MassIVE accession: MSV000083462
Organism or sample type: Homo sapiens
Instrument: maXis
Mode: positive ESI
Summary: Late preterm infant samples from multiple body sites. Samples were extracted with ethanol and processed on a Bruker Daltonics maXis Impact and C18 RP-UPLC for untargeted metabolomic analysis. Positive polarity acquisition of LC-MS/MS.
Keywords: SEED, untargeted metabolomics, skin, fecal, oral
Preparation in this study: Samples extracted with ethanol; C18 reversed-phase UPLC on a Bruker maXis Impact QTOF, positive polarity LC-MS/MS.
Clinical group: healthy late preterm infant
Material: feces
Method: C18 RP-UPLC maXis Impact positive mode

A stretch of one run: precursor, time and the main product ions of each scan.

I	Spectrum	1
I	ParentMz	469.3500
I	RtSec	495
m/z  Rel. Int.
97.1020  0.05
105.0383  0.06
132.0842  0.07
144.0822  0.06
146.0625  0.24
149.0630  0.06
149.1394  0.05
159.0948  0.34
188.0748  1.00
189.0806  0.09
205.1010  0.18
337.1071  0.07
411.2067  0.05
411.3323  0.19
423.3414  0.06
453.3380  0.10
466.3658  0.07
466.5403  0.06
467.2699  0.39
467.3462  0.14

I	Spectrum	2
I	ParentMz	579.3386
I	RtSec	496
m/z  Rel. Int.
145.0069  0.03
152.9970  0.09
162.9819  0.07
180.9922  0.47
181.9956  0.03
191.0133  0.03
199.0031  0.09
216.9927  0.09
219.0089  0.09
235.0033  0.35
236.0082  0.03
237.0549  0.08
244.9880  0.21
262.9989  1.00
264.0013  0.10
281.0088  0.03
291.0673  0.03
293.1186  0.03
319.0619  0.13
375.1269  0.04
393.1370  0.05
449.2002  0.07

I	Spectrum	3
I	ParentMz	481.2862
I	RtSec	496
m/z  Rel. Int.
189.1702  0.06
351.1454  0.05
419.3309  0.05
425.2212  0.13
443.3499  0.06
479.2571  0.08
479.3092  0.07
479.3528  0.07
481.2845  1.00

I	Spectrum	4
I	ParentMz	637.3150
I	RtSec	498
m/z  Rel. Int.
147.1185  0.08
148.1230  0.01
189.1659  0.02
239.0509  0.03
295.1108  0.02
337.0287  0.22
337.1041  0.01
338.0320  0.03
355.0424  0.01
393.0928  0.34
394.0949  0.06
469.1238  0.06
525.1867  0.30
526.1938  0.09
527.1957  0.02
581.2514  1.00
582.2565  0.33
583.2574  0.06
634.4739  0.01
635.4278  0.01
635.4920  0.01
637.3163  0.37

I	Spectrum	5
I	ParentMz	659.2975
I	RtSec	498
m/z  Rel. Int.
337.1121  0.03
345.2167  0.03
363.2331  0.03
583.2526  0.02
601.3102  0.03
639.3064  0.02
656.4213  0.02
656.4601  0.02
657.4670  0.28
659.2979  1.00

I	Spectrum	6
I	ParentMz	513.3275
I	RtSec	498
m/z  Rel. Int.
95.0895  0.05
133.0881  0.04
309.2860  0.05
510.3551  0.04
510.3917  0.05
511.3642  0.25
513.3273  1.00

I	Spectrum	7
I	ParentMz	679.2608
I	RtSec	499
m/z  Rel. Int.
243.1020  0.02
277.2256  0.01
337.0304  0.03
337.1089  0.49
338.1134  0.10
339.1178  0.01
365.1412  1.00
366.1449  0.25
367.1490  0.04
369.2162  0.02
387.2255  0.01
393.0907  0.05
525.1847  0.06
526.1914  0.01
581.2521  0.34
582.2578  0.07
583.2685  0.02
637.3140  0.21
638.3187  0.07
639.3218  0.02
676.4710  0.01
677.4820  0.03

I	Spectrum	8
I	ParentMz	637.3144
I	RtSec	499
m/z  Rel. Int.
83.0485  0.02
147.1207  0.08
227.0476  0.02
239.0496  0.05
295.1156  0.02
337.0275  0.28
338.0294  0.05
355.0376  0.02
393.0913  0.37
394.0968  0.06
449.1502  0.02
469.1239  0.05
470.1279  0.02
525.1871  0.38
526.1900  0.14
581.2518  1.00
582.1262  0.02
582.2563  0.37
583.2535  0.06
634.4730  0.03
635.4745  0.03
637.3162  0.40

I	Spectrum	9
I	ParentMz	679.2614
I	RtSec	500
m/z  Rel. Int.
243.1068  0.01
337.1096  0.51
338.1147  0.13
339.1146  0.01
365.0268  0.01
365.1422  1.00
366.1453  0.21
367.1463  0.04
393.0872  0.03
525.1918  0.02
581.2504  0.17
582.2564  0.04
637.3166  0.07
638.3253  0.04
639.3126  0.01
675.4721  0.03
676.4820  0.05
677.4651  0.04

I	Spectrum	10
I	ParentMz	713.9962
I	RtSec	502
m/z  Rel. Int.
89.0612  0.69
133.0878  0.86
144.0771  0.44
166.0930  0.41
177.1122  0.79
283.2681  0.77
337.1059  0.50
399.2182  1.00
400.2220  0.74
711.4642  0.55
712.4725  0.42

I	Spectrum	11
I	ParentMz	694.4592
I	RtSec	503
m/z  Rel. Int.
89.0597  0.08
133.0878  0.19
177.1119  0.10
210.1185  0.04
215.1268  0.05
337.1100  0.33
338.1126  0.12
395.1989  0.04
691.3870  0.06
691.4426  0.09
691.4987  0.28
691.9785  0.04
692.4520  0.08
692.5086  0.12
694.4594  1.00

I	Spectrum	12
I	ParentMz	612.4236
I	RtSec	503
m/z  Rel. Int.
109.1058  0.02
133.0887  0.02
180.9932  0.03
217.1549  0.02
259.0383  0.02
269.1370  0.02
279.2312  0.02
283.2645  0.03
315.1026  0.05
317.1770  0.02
331.2254  0.02
333.1180  0.02
337.1107  0.03
389.1725  0.03
389.2504  0.02
561.2425  0.02
563.3956  0.02
609.3444  0.13
609.4176  0.05
609.9161  0.02
610.3435  0.04
612.4233  1.00

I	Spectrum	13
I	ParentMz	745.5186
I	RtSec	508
m/z  Rel. Int.
184.0748  0.10
309.2837  0.04
310.2880  0.04
337.1094  0.04
742.5121  0.04
743.5656  0.02
745.5186  1.00

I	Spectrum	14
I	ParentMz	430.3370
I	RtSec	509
m/z  Rel. Int.
95.0878  0.03
103.0569  0.03
109.1029  0.03
120.0827  1.00
121.0846  0.09
121.1013  0.05
131.0500  0.05
166.0890  0.53
167.0908  0.05
427.2899  0.03
427.3447  0.17
428.3495  0.04

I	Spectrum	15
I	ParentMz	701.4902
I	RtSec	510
m/z  Rel. Int.
310.2862  0.03
337.1042  0.02
365.1415  0.02
698.4704  0.02
699.4739  0.04
701.4920  1.00

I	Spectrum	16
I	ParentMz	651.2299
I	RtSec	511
m/z  Rel. Int.
309.2835  0.11
310.2839  0.03
337.1088  1.00
338.1123  0.20
339.1151  0.03
648.4428  0.01
649.4545  0.02

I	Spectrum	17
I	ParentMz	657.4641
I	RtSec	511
m/z  Rel. Int.
309.2808  0.03
336.1823  0.02
372.2291  0.03
654.4445  0.04
655.4335  0.05
657.4623  1.00

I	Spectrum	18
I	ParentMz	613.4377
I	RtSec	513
m/z  Rel. Int.
133.1053  0.02
140.0737  0.02
317.1807  0.05
328.2324  0.04
334.2114  0.02
610.3461  0.06
611.3563  0.03
611.4231  0.09
611.9164  0.07
613.4370  1.00

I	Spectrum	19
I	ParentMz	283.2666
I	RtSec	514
m/z  Rel. Int.
81.0721  0.89
83.0879  0.58
88.0708  0.42
95.0867  0.49
97.0655  1.00
97.1035  0.59
102.0951  0.38
107.0880  0.90
109.1011  0.76
121.1046  0.65
135.1196  0.93
149.1346  0.72
153.1277  0.53
163.1483  0.67
214.2165  0.41

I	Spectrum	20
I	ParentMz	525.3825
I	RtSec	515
m/z  Rel. Int.
133.0868  0.03
137.1339  0.03
522.6055  0.06
523.3682  0.10
525.3823  1.00

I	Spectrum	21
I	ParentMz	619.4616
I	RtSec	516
m/z  Rel. Int.
117.0922  0.03
287.9505  0.03
289.9470  0.04
291.9410  0.04
329.9633  0.03
331.9568  0.09
351.9644  0.07
353.9594  0.03
393.9743  0.19
395.9711  0.04
413.9820  0.14
415.9773  0.12
455.9918  0.16
457.9877  0.04
475.9983  0.19
477.9943  0.36
478.9934  0.03
494.0112  0.03
540.0130  1.00
541.0149  0.08
558.0227  0.33
617.4486  0.03

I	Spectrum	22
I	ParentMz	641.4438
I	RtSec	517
m/z  Rel. Int.
81.0321  0.01
115.0756  0.01
117.0931  0.03
133.0880  0.01
137.0982  0.01
149.0607  0.01
157.1051  0.03
175.1327  0.02
303.1453  0.01
305.1627  0.01
331.2118  0.01
337.1108  0.01
389.2638  0.02
447.2977  0.02
505.3420  0.03
506.3470  0.02
563.3848  0.02
621.4254  0.01
638.4531  0.01
639.4207  0.02
639.4564  0.02
641.4437  1.00

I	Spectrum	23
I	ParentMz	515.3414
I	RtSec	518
m/z  Rel. Int.
173.0817  0.05
513.3198  0.07
513.3624  0.12
515.3427  1.00

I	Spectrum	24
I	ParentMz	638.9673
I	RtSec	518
m/z  Rel. Int.
117.0892  0.86
157.1072  0.47
175.1357  0.95
233.1750  0.58
283.2653  0.41
303.1430  0.76
305.1587  0.61
313.1985  0.65
331.2155  0.59
337.1079  0.42
389.2574  1.00
447.2951  0.52
448.3015  0.42
505.3414  0.65
621.4263  0.42
635.4198  0.37
635.4869  0.70
636.4146  0.50
636.5060  0.42
637.4642  0.94

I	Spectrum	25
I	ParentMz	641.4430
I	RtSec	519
m/z  Rel. Int.
115.0755  0.01
117.0917  0.02
157.1035  0.02
157.1254  0.01
175.1353  0.03
177.1143  0.01
186.1264  0.02
283.2649  0.02
305.1631  0.02
337.1096  0.01
365.1393  0.01
389.2525  0.03
447.2996  0.02
505.3396  0.04
563.3814  0.02
621.4319  0.02
622.4267  0.01
638.4346  0.01
639.3807  0.01
639.4568  0.03
639.9279  0.01
641.4448  1.00

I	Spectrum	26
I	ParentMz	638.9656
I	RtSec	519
m/z  Rel. Int.
115.0781  0.46
117.0936  0.93
175.1370  0.88
233.1755  0.77
303.1521  0.53
331.2090  0.45
337.1056  0.94
389.2580  1.00
390.2595  0.49
447.2934  0.57
563.3864  0.83
621.4309  0.81
635.4929  0.70
636.4401  0.53
636.4875  0.45
637.3568  0.40
637.4514  0.94

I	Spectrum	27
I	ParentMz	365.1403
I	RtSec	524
m/z  Rel. Int.
81.0722  0.04
107.0884  0.04
109.1016  0.04
119.0865  0.04
131.0873  0.06
133.1026  0.04
145.1018  0.10
147.1180  0.07
149.0215  0.04
159.1196  0.07
365.1397  1.00

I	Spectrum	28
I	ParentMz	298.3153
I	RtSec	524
m/z  Rel. Int.
102.0936  0.05
116.1070  0.05
256.2639  0.38
257.2690  0.09
298.3136  1.00

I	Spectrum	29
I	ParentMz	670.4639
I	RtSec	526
m/z  Rel. Int.
117.0901  0.02
175.1363  0.03
215.1493  0.02
389.2592  0.02
447.3054  0.02
505.3401  0.02
563.3771  0.02
667.4526  0.04
667.5161  0.08
668.4614  0.02
668.5313  0.03
670.4642  1.00

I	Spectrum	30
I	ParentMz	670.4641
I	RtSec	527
m/z  Rel. Int.
117.0931  0.02
175.1365  0.02
186.1270  0.01
233.1750  0.02
337.1037  0.01
389.2522  0.02
447.3034  0.03
505.3458  0.03
563.3765  0.02
621.4205  0.01
667.5179  0.04
668.4609  0.03
668.5215  0.01
670.4666  1.00

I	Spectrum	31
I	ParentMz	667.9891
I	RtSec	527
m/z  Rel. Int.
117.0939  1.00
157.1082  0.44
175.1343  0.73
313.2020  0.28
337.1079  0.49
389.2516  0.60
447.2935  0.87
505.3341  0.39
563.3803  0.49
621.4205  0.40
664.4931  0.29
665.4419  0.58
665.4970  0.55
666.4607  0.33

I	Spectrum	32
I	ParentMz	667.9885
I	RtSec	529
m/z  Rel. Int.
115.0777  0.51
117.0922  0.82
157.1055  0.50
157.1243  0.43
175.1367  1.00
186.1271  0.43
233.1781  0.92
313.2088  0.32
331.2115  0.45
337.1072  0.33
389.2569  0.95
390.2523  0.31
447.2968  0.95
448.3056  0.30
505.3431  0.76
506.3484  0.31
563.3889  0.69
621.4259  0.39
622.4268  0.43
664.4649  0.28
665.4948  0.61
666.4852  0.31

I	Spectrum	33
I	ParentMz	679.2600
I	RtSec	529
m/z  Rel. Int.
243.1019  0.01
337.1087  0.51
338.1129  0.11
339.1123  0.01
365.1396  1.00
366.1441  0.21
367.1469  0.03
676.4480  0.01
677.4046  0.01

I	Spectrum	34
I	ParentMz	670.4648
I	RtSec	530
m/z  Rel. Int.
81.0331  0.01
115.0755  0.01
117.0940  0.02
157.1236  0.01
175.1348  0.02
186.1273  0.02
233.1784  0.01
313.2067  0.01
331.2157  0.01
337.1074  0.01
389.2559  0.03
407.2076  0.01
447.2973  0.02
448.2966  0.01
505.3457  0.02
506.3517  0.01
563.3874  0.01
621.4138  0.01
667.4470  0.01
667.5141  0.01
668.4782  0.01
670.4655  1.00

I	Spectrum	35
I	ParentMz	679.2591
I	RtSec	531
m/z  Rel. Int.
337.0132  0.01
337.1088  0.51
338.1107  0.12
339.1136  0.02
365.1405  1.00
366.1443  0.24
367.1466  0.04
676.4572  0.01
677.4645  0.02

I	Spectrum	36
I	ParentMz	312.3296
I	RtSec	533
m/z  Rel. Int.
85.1057  0.02
88.0775  0.17
105.0353  0.17
149.0616  0.48
310.3194  0.03
312.3299  1.00

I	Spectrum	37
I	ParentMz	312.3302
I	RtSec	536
m/z  Rel. Int.
88.0768  0.10
105.0338  0.41
116.9746  0.13
135.0833  0.07
139.9892  0.04
149.0613  1.00
149.1333  0.04
150.0645  0.05
312.3293  0.65

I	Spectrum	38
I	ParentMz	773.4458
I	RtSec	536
m/z  Rel. Int.
133.0891  0.04
184.0761  0.03
337.0735  0.04
337.1086  0.40
338.1129  0.05
459.2704  0.03
459.3276  1.00
460.3329  0.39
461.3397  0.05
771.4964  0.03

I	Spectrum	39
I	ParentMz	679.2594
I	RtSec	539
m/z  Rel. Int.
87.0454  0.01
99.0827  0.01
108.0899  0.01
115.0762  0.01
117.0925  0.03
157.1245  0.01
175.1359  0.02
243.1013  0.01
337.1087  0.49
338.1112  0.08
339.1147  0.02
365.0478  0.01
365.1403  1.00
366.1423  0.22
367.1447  0.02
641.1945  0.04
642.2111  0.01
677.4462  0.02

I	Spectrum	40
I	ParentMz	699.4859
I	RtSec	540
m/z  Rel. Int.
117.0917  0.04
125.0015  0.01
157.1051  0.02
175.1343  0.03
184.0758  0.20
186.1260  0.02
215.1511  0.01
233.1760  0.02
291.2239  0.01
331.2122  0.01
337.1084  0.01
371.2459  0.01
389.2548  0.02
447.3018  0.03
448.2971  0.01
505.3378  0.03
563.3864  0.02
621.4230  0.01
679.4667  0.02
696.4550  0.01
697.4846  0.02
699.4858  1.00

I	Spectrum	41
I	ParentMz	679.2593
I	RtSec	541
m/z  Rel. Int.
87.0454  0.07
99.0821  0.04
101.0973  0.02
108.0884  0.08
115.0767  0.03
117.0925  0.08
137.1094  0.03
157.1244  0.05
166.1302  0.02
175.1332  0.06
233.1767  0.05
291.2277  0.01
337.1081  0.50
338.1105  0.10
339.1122  0.01
365.1400  1.00
366.1424  0.17
367.1474  0.03
367.2713  0.01
641.1885  0.02
676.4591  0.02
677.4414  0.03

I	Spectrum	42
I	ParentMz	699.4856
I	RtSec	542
m/z  Rel. Int.
99.0820  0.01
117.0919  0.05
157.1059  0.02
175.1334  0.03
184.0747  0.11
186.1246  0.02
233.1772  0.02
313.2017  0.01
331.2097  0.01
371.2422  0.01
389.2531  0.03
447.2971  0.03
448.2943  0.01
505.3372  0.04
507.3386  0.01
563.3817  0.03
564.3855  0.01
621.4225  0.02
679.4754  0.02
696.4559  0.01
697.4898  0.01
699.4857  1.00

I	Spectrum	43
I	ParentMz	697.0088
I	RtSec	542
m/z  Rel. Int.
99.0830  0.22
117.0920  0.91
157.1045  0.52
175.1348  1.00
186.1254  0.57
233.1758  0.35
313.2021  0.38
331.2109  0.21
371.2473  0.19
389.2533  0.76
429.2875  0.26
447.2975  0.67
448.2983  0.27
505.3396  0.84
506.3465  0.33
563.3810  0.53
564.3828  0.19
621.4248  0.45
622.4257  0.17
679.4623  0.39
693.4539  0.21
694.4681  0.22

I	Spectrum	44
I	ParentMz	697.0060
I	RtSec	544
m/z  Rel. Int.
99.0810  0.30
115.0787  0.21
117.0920  0.86
157.1040  0.80
175.1362  0.68
186.1261  0.89
215.1460  0.17
233.1773  0.65
255.1586  0.24
331.2145  0.25
371.2413  0.19
389.2524  0.97
429.2954  0.17
447.2946  0.74
448.3046  0.23
505.3408  1.00
563.3825  0.64
621.4230  0.63
622.4229  0.17
679.4706  0.64
680.4704  0.20
695.4976  0.28

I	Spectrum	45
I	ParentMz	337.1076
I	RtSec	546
m/z  Rel. Int.
298.3117  0.11
335.1851  0.05
337.1074  1.00

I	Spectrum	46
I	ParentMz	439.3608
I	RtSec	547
m/z  Rel. Int.
81.0729  0.03
95.0867  0.04
107.0871  0.04
109.1018  0.04
121.1033  0.04
123.1195  0.07
133.1035  0.04
135.1175  0.05
137.1335  0.05
147.1192  0.03
149.0980  0.05
149.1354  0.07
163.1127  0.03
189.1613  0.04
191.1776  0.03
207.1748  0.03
215.1793  0.05
233.1557  0.06
233.1890  0.07
287.2391  0.06
421.3491  0.03
439.3618  1.00

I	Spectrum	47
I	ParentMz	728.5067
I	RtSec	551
m/z  Rel. Int.
117.0926  0.03
157.1060  0.01
175.1335  0.04
184.0758  0.02
186.1256  0.04
233.1759  0.02
313.2015  0.01
331.2156  0.02
389.2549  0.02
390.2613  0.01
447.2957  0.03
505.3384  0.04
563.3801  0.02
621.4190  0.03
679.4716  0.02
724.9775  0.03
725.5067  0.15
725.8435  0.15
726.1740  0.11
726.5117  0.08
726.8424  0.02
728.5054  1.00

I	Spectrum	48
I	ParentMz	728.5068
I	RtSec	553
m/z  Rel. Int.
117.0925  0.02
157.1241  0.01
175.1335  0.02
184.0733  0.01
186.1269  0.01
233.1772  0.02
331.2095  0.01
371.2495  0.01
389.2547  0.03
447.2983  0.05
505.3388  0.03
563.3804  0.03
621.4310  0.02
622.4257  0.01
679.4698  0.02
724.9790  0.01
725.5045  0.07
725.8391  0.08
726.1735  0.08
726.5037  0.04
726.8455  0.02
728.5066  1.00

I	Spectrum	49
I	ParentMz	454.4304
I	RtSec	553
m/z  Rel. Int.
93.0730  0.07
121.0986  0.04
138.1295  0.63
139.1325  0.07
166.1239  0.39
167.1286  0.06
184.1355  0.67
185.1384  0.06
268.3032  0.19
269.3035  0.05
270.3177  1.00
271.3229  0.21
408.4224  0.28
409.4266  0.12
436.4200  0.39
437.4192  0.12
452.5222  0.05

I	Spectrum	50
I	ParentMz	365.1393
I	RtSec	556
m/z  Rel. Int.
243.0988  0.05
365.1383  1.00

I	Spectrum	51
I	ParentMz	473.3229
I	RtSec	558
m/z  Rel. Int.
147.1180  0.03
229.0988  0.03
249.0696  0.20
250.0685  0.03
305.1337  0.51
306.1343  0.10
337.1080  0.04
361.1963  1.00
362.1983  0.26
363.2041  0.04
417.2198  0.03
417.2590  0.31
418.2608  0.03
473.3287  0.04

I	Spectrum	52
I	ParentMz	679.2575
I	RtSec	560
m/z  Rel. Int.
101.0617  0.02
243.1078  0.01
337.1078  0.48
338.1119  0.08
339.1107  0.02
365.1393  1.00
366.1432  0.22
367.1441  0.04
677.4841  0.02

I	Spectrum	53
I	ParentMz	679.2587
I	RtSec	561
m/z  Rel. Int.
243.1026  0.02
337.1075  0.41
338.1109  0.09
339.1093  0.01
365.1389  1.00
366.1422  0.18
367.1450  0.02
677.4678  0.01

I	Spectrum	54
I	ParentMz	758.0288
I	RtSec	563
m/z  Rel. Int.
81.0335  0.01
99.0821  0.02
115.0785  0.01
117.0926  0.04
157.1023  0.02
175.1346  0.03
184.0743  0.08
186.1241  0.01
215.1464  0.02
233.1779  0.01
255.1585  0.01
371.2470  0.01
389.2535  0.03
445.2377  0.03
447.2986  0.03
505.3393  0.05
506.3367  0.01
563.3748  0.03
621.4215  0.02
679.4673  0.02
737.5018  0.01
758.0288  1.00

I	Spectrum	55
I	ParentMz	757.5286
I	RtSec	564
m/z  Rel. Int.
99.0813  0.01
117.0923  0.05
157.1050  0.02
175.1352  0.02
184.0758  0.04
186.1255  0.01
215.1462  0.02
233.1744  0.01
313.2028  0.01
331.2116  0.02
389.2540  0.04
445.2399  0.01
447.2981  0.05
448.2991  0.01
505.3381  0.05
563.3795  0.03
564.3864  0.01
621.4282  0.03
679.4681  0.02
680.4735  0.01
737.5107  0.02
757.5269  1.00

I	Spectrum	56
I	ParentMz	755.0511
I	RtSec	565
m/z  Rel. Int.
99.0831  0.28
117.0919  1.00
157.1041  0.43
175.1345  0.71
186.1258  0.66
215.1479  0.21
233.1759  0.51
313.1989  0.34
331.2108  0.34
389.2565  0.75
390.2553  0.22
447.2948  0.73
448.3024  0.32
505.3368  0.90
561.3641  0.20
563.3828  0.74
564.3806  0.22
621.4216  0.60
622.4298  0.23
679.4695  0.87
737.5073  0.50
751.5234  0.21

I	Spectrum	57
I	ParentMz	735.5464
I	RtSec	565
m/z  Rel. Int.
79.0685  0.06
87.0457  0.26
99.0804  0.21
101.0984  0.10
108.0874  0.36
115.0776  0.25
117.0922  0.46
137.1086  0.25
157.1230  0.26
166.1273  0.13
175.1343  0.42
176.1384  0.05
184.0752  1.00
215.1648  0.05
233.1775  0.26
251.1874  0.05
282.2826  0.05
291.2170  0.05
337.1075  0.07
367.2618  0.07
421.2455  0.04
554.5206  0.07

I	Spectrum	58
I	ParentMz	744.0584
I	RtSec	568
m/z  Rel. Int.
99.0821  0.39
115.0767  0.42
117.0924  0.96
157.1030  0.34
157.1245  0.31
175.1346  0.76
186.1256  0.39
233.1775  0.51
313.2016  0.30
331.2166  0.30
371.2446  0.21
389.2536  0.79
445.2763  0.21
447.2951  1.00
448.3023  0.24
505.3359  0.84
506.3444  0.26
563.3828  0.77
621.4221  0.67
622.4313  0.20
679.4663  0.52
737.5053  0.42

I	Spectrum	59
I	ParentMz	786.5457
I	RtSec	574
m/z  Rel. Int.
99.0821  0.02
117.0921  0.07
157.1062  0.02
157.1221  0.03
175.1358  0.03
184.0747  0.03
186.1234  0.02
215.1471  0.01
233.1756  0.03
244.1690  0.04
337.1031  0.03
389.2533  0.04
429.2830  0.02
445.2439  0.02
447.2974  0.05
448.2953  0.02
505.3401  0.04
563.3829  0.04
621.4280  0.05
679.4631  0.03
737.5109  0.02
786.5490  1.00

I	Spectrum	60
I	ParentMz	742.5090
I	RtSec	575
m/z  Rel. Int.
87.0451  0.03
175.1340  0.04
184.0755  0.05
319.2150  0.03
322.2157  0.03
337.1026  0.04
365.1436  0.05
447.3037  0.03
496.3484  0.03
505.3326  0.03
621.4268  0.04
725.4980  0.03
739.4996  0.03
742.5059  1.00
